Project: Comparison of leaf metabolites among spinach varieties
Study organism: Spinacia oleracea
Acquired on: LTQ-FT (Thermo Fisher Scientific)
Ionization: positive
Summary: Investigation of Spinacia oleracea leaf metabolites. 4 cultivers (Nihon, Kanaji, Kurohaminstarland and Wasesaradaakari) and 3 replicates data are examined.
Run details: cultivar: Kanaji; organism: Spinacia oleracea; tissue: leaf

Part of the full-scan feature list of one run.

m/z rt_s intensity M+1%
844.141 1878 3.3e4 145
844.976 1878 1.8e4 -
381.035 1878 1.2e4 -
1013.368 1880 3.3e4 -
1044.962 1880 2.9e4 -
1013.570 1880 1.9e4 -
1012.968 1882 3.5e4 -
236.184 1882 3.2e4 -
224.185 1882 1.2e4 -
553.260 1882 1.2e4 77
818.411 1882 8.7e3 -
1045.363 1885 2.4e4 -
1044.761 1887 1.9e4 -
188.020 1887 8.0e3 -
540.937 1887 7.6e3 -
377.032 1887 5.5e3 -
142.097 1889 3.0e4 -
609.299 1889 7.9e3 -
844.599 1889 5.3e3 -
249.206 1891 1.6e4 -
235.165 1891 1.2e4 -
713.170 1893 3.5e4 -
1012.767 1893 2.3e4 -
377.041 1896 4.5e4 -
843.973 1896 1.4e4 67
236.184 1898 3.6e4 -
811.919 1898 2.8e4 -
541.281 1898 2.3e4 -
470.357 1898 1.6e4 -
188.019 1898 9.4e3 -
540.600 1900 8.2e3 -
1103.699 1900 8.1e3 -
1495.729 1902 1.3e4 -
359.751 1902 1.2e4 -
607.264 1902 1.2e4 -
758.570 1902 7.8e3 -
808.088 1902 5.6e3 -
266.232 1909 3.0e4 -
359.076 1909 8.6e3 -
818.411 1911 8.4e3 -
380.023 1911 6.9e3 -
667.128 1913 4.6e4 29
378.026 1913 1.8e4 -
1140.653 1913 8.7e3 -
535.107 1915 6.7e3 -
539.627 1918 9.2e3 -
540.622 1918 5.2e3 -
944.484 1920 1.7e4 -
415.448 1922 1.3e4 -
188.019 1922 9.8e3 -
521.092 1922 8.5e3 -
379.038 1924 3.1e4 -
377.042 1926 4.1e4 -
224.185 1926 1.3e4 -
266.232 1930 2.8e4 -
1120.726 1930 8.9e3 -
236.184 1932 3.2e4 -
1102.697 1932 2.0e4 -
612.207 1932 1.3e4 -
347.076 1934 6.8e3 -
348.570 1936 1.9e4 -
415.197 1936 1.7e4 -
198.185 1936 8.6e3 -
394.332 1936 8.3e3 -
394.338 1938 1.2e4 -
812.415 1940 8.5e3 -
1012.964 1942 1.2e4 -
142.097 1944 2.6e4 -
304.641 1946 9.5e3 -
266.232 1948 3.8e4 -
1013.168 1948 8.1e3 -
818.408 1948 6.2e3 -
610.262 1950 8.4e3 -
236.184 1954 3.5e4 -
188.019 1954 1.0e4 -
376.045 1954 5.3e3 -
142.097 1956 2.4e4 -
1495.732 1956 1.3e4 -
188.019 1956 9.3e3 -
143.118 1956 8.4e3 -
992.552 1959 3.0e4 -
376.029 1959 2.1e4 -
394.341 1961 1.0e4 -
551.350 1963 9.7e3 -
726.358 1963 9.6e3 -
235.165 1963 9.5e3 -
266.232 1965 3.1e4 -
1240.938 1965 1.8e4 -
1240.686 1965 1.2e4 91
609.263 1968 1.3e4 -
992.903 1968 9.0e3 -
188.019 1968 8.9e3 -
992.701 1968 7.2e3 -
521.092 1968 6.7e3 -
280.248 1970 8.5e3 -
236.187 1970 5.1e3 -
1241.440 1972 9.9e3 -
993.504 1972 6.8e3 -
540.598 1972 6.4e3 -
993.103 1974 1.1e4 -
